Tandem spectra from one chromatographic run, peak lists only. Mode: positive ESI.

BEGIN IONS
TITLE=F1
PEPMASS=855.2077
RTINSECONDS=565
223.0638 85
225.0566 47
285.0114 55
299.0634 155
300.0631 72
301.0609 65
355.0692 277
356.0698 182
357.0688 192
358.0671 55
359.0289 123
360.0286 80
361.0273 86
371.1012 55
372.0995 55
373.0955 82
431.0876 62
855.2069 999
END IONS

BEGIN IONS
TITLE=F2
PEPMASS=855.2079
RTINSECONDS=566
223.0638 148
224.0634 76
225.0457 120
299.0692 140
300.0613 107
301.0630 75
355.0688 358
356.0707 342
357.0697 169
358.0680 117
359.0281 203
360.0267 105
361.0240 106
371.1014 84
373.0869 100
429.0864 78
431.0917 87
855.2054 999
END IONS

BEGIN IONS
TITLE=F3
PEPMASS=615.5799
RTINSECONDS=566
102.0672 27
158.9586 14
213.1107 15
221.1046 13
237.1122 19
306.2091 13
323.3131 13
451.2852 13
533.0170 19
576.6417 14
612.6411 21
615.5771 999
END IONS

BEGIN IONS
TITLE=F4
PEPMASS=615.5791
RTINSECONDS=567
118.9717 12
149.1031 11
169.0946 12
200.8668 14
208.1503 12
254.2483 11
282.2930 11
301.2980 12
427.2068 15
559.5195 16
570.3351 12
612.3247 11
615.5784 999
END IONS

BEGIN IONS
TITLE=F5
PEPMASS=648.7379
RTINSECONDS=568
116.0481 34
186.8864 30
263.0894 40
263.1810 30
284.2886 64
302.1389 38
322.3139 34
323.3260 38
327.1444 35
328.3524 63
340.3942 44
592.6736 74
605.5870 31
633.9589 33
646.5771 37
646.7190 162
648.7330 999
END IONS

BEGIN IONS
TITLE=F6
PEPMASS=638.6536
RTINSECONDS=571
141.1727 67
207.1107 61
283.2803 54
309.3282 327
310.2739 81
310.3108 999
311.3029 246
327.3360 367
328.3351 162
352.3832 80
355.3419 58
356.3816 113
501.4541 60
578.6617 55
591.4427 59
593.5959 82
635.7221 140
636.7087 282
END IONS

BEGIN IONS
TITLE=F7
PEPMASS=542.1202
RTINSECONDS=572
167.0568 48
170.0552 20
225.0331 15
256.2619 22
284.2949 27
299.0593 43
300.0621 32
300.3273 26
301.0581 56
301.3238 22
302.0519 24
302.3311 19
311.2912 33
312.2998 20
348.9736 17
364.9778 16
419.0273 20
542.1217 999
END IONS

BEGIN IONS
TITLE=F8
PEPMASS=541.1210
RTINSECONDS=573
149.0459 15
167.0550 41
168.0583 21
169.0516 30
225.0500 10
239.0937 14
240.0951 10
299.0611 58
300.0623 66
300.3238 35
301.0579 91
302.0591 28
303.0561 12
345.9702 11
346.9742 18
347.9731 14
361.0250 12
541.1196 999
END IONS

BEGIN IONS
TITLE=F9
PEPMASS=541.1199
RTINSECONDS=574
167.0559 103
168.0577 24
256.2661 29
282.2858 38
283.0353 26
283.2829 53
284.2977 33
299.0636 72
300.0656 70
300.3231 151
301.0615 154
301.3293 79
302.0691 44
311.2891 29
346.9696 28
362.0281 27
417.0381 41
541.1211 999
END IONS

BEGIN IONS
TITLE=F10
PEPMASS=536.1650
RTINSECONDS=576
149.0464 76
167.0574 390
168.0572 84
223.0609 93
225.0409 95
239.0934 175
281.0505 104
281.2971 57
282.0512 58
282.2811 309
299.0616 999
299.3030 83
300.0638 185
300.3254 258
301.0604 158
344.9747 195
359.0314 120
415.0359 63
END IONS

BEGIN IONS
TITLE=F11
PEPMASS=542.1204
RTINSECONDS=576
102.0939 136
273.0223 98
283.3183 103
284.2924 191
285.3016 188
285.3354 131
300.3290 438
301.0633 183
301.3327 262
302.3287 106
311.3039 141
362.0331 100
375.1721 110
419.1615 98
539.5888 96
540.5368 327
540.5920 100
542.1183 999
END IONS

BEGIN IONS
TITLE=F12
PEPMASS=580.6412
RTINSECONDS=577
268.2953 102
271.3242 61
272.3012 71
281.2933 177
282.2833 170
282.3189 117
283.3185 80
296.3265 139
299.2971 137
300.3257 595
301.3290 251
310.3450 80
311.2955 159
314.3415 100
324.3517 123
537.5571 69
578.6614 999
580.6339 291
END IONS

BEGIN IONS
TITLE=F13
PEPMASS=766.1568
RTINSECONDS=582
223.0638 125
224.0659 106
225.0422 92
225.0654 57
227.0431 60
285.0076 48
287.0007 53
299.0619 86
300.0619 178
301.0564 103
305.0132 45
355.0752 96
356.0705 108
357.0702 206
358.0706 123
360.0254 58
373.0971 66
766.1574 999
END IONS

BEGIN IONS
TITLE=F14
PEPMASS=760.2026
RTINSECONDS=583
223.0643 694
224.0648 128
225.0440 376
281.0525 114
285.0114 339
297.0826 109
299.0610 926
300.0653 201
303.0211 146
355.0671 999
356.0747 292
357.0618 214
359.0273 279
360.0243 108
371.1005 222
372.0993 93
373.0828 172
429.0831 167
END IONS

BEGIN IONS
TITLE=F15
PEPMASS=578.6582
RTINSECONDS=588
132.1393 41
195.1681 40
268.2948 28
270.3142 113
282.2730 63
282.3089 29
296.3310 68
300.3266 538
301.3285 69
302.3389 29
324.3702 60
326.3683 28
329.3542 32
352.3923 53
576.4037 55
576.6490 120
578.6583 999
END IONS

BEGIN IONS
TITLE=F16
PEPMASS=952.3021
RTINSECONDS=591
239.0958 124
299.0607 129
355.0688 362
356.0611 162
359.0312 151
429.0832 182
433.0732 348
434.0740 149
435.0689 107
467.1048 225
468.1009 151
507.0948 104
541.1202 999
542.1236 485
543.1230 336
544.1212 168
615.1451 206
616.1357 194
END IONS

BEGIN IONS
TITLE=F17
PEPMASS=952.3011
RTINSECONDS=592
299.0633 203
355.0710 527
356.0739 148
357.0654 106
359.0274 205
374.0768 121
429.0926 216
433.0757 317
435.0730 128
467.1031 453
469.1057 157
507.0923 197
541.1172 999
542.1310 448
543.1296 378
615.1400 149
616.1472 120
881.7551 129
END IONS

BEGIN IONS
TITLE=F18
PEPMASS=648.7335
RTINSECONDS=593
127.1482 27
207.1292 37
223.1201 27
301.0602 31
314.0704 24
323.2919 29
340.3904 76
356.3915 38
401.0828 25
531.9511 26
593.6779 27
646.5963 26
646.6394 33
646.7180 181
648.7366 999
END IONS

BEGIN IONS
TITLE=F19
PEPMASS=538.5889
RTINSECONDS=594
172.8689 57
189.1304 57
224.0679 62
256.2621 118
281.3008 77
282.2783 381
282.3122 148
283.2762 109
284.2882 85
284.3341 95
299.3069 73
300.3249 947
301.3282 257
302.3258 80
309.8162 54
311.2957 64
536.5156 49
536.6108 999
END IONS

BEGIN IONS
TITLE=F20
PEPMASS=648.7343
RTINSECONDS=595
139.0771 29
222.8877 36
236.2322 28
328.3580 58
340.3892 42
354.3506 30
354.3782 32
356.3985 31
447.0954 36
506.3381 32
511.0562 30
573.4214 27
592.6714 76
593.5228 27
646.7181 279
648.7382 999
END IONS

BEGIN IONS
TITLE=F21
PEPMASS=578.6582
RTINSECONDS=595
212.2326 52
222.1643 36
268.3080 39
270.3169 65
282.2784 54
282.3142 78
300.3270 650
301.3309 57
324.3541 68
326.3735 42
338.3737 41
340.3999 40
352.3992 40
384.4125 50
562.6235 43
576.5310 51
576.6355 164
578.6564 999
END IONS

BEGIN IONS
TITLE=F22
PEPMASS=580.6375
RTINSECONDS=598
99.0767 65
268.2971 157
282.2750 167
282.3117 84
283.1865 70
284.3328 152
291.1675 60
296.3300 113
297.3351 82
299.3016 84
300.3266 782
301.3228 181
310.3431 51
311.2929 81
324.3603 98
340.3889 123
415.1421 68
578.6607 999
END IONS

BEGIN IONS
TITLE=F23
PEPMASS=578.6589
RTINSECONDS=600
158.9689 48
254.2771 43
268.3002 121
270.3194 61
281.1284 42
282.3179 43
296.3315 138
300.3208 568
301.3264 93
324.3665 169
325.3678 48
326.3736 62
328.3748 46
352.3840 42
562.6301 122
575.4067 56
576.6436 153
578.6534 999
END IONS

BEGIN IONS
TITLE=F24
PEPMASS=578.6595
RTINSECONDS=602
181.0850 33
184.9900 46
270.3170 47
272.2921 46
281.2528 36
281.2994 42
282.2798 49
284.3288 66
296.3368 113
300.3268 454
301.3230 54
324.3624 142
326.3805 46
328.3551 42
338.3818 58
352.3975 60
576.6435 76
578.6570 999
END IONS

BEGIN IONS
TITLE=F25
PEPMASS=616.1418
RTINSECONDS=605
167.0551 619
239.0953 723
240.0970 520
241.0940 626
242.0936 509
285.0142 392
286.0128 399
287.0096 640
299.0595 542
300.0585 404
301.0620 554
303.0565 442
357.0693 999
358.0699 774
359.0690 494
420.9954 308
421.9894 287
616.1418 708
END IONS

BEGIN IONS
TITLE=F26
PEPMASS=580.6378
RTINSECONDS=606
109.1039 99
110.0749 58
282.2765 226
284.3335 60
296.3363 107
299.3066 220
300.3257 683
301.3305 204
302.3370 58
321.9950 47
324.3610 217
338.3754 78
352.3825 48
384.4208 66
562.6205 97
578.5844 54
578.6614 999
580.6401 314
END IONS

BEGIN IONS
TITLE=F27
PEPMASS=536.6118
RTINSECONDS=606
138.0550 43
223.0668 42
223.0908 56
254.2413 65
281.2964 126
282.2793 565
282.3128 87
283.2884 75
283.3139 48
284.3453 48
289.7877 44
299.3003 46
300.3254 433
301.3279 185
309.8226 41
338.3643 40
426.8070 41
536.6152 999
END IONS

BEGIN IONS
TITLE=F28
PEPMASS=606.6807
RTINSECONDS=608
167.0554 432
239.0971 999
267.0007 119
267.2685 118
285.0093 706
296.3305 377
297.3430 112
299.0630 655
303.0154 201
328.3594 124
352.3913 373
355.0664 974
356.0701 153
373.0865 171
415.0424 115
418.9930 218
604.6649 185
606.6873 532
END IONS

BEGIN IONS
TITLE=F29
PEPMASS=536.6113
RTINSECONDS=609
254.2435 47
282.2803 611
283.2814 67
284.3335 121
289.8198 46
299.3013 93
300.3280 999
301.3332 159
338.3781 157
354.8310 56
381.8033 66
382.8052 55
385.4135 46
427.3399 48
444.8134 76
471.2838 46
495.0153 48
536.6161 898
END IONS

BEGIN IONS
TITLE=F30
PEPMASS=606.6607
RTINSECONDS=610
167.0558 238
239.0963 517
267.2680 346
281.0592 181
284.3305 208
285.0101 401
296.3305 784
297.3321 217
299.0613 999
300.3235 174
303.0203 282
323.3372 258
352.3915 633
353.3945 276
355.0680 975
489.0578 145
590.6536 231
604.6897 139
END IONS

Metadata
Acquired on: maXis
Sample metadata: run type: blank; method: C18 reversed phase, ESI positive, maXis Q-TOF
Dataset: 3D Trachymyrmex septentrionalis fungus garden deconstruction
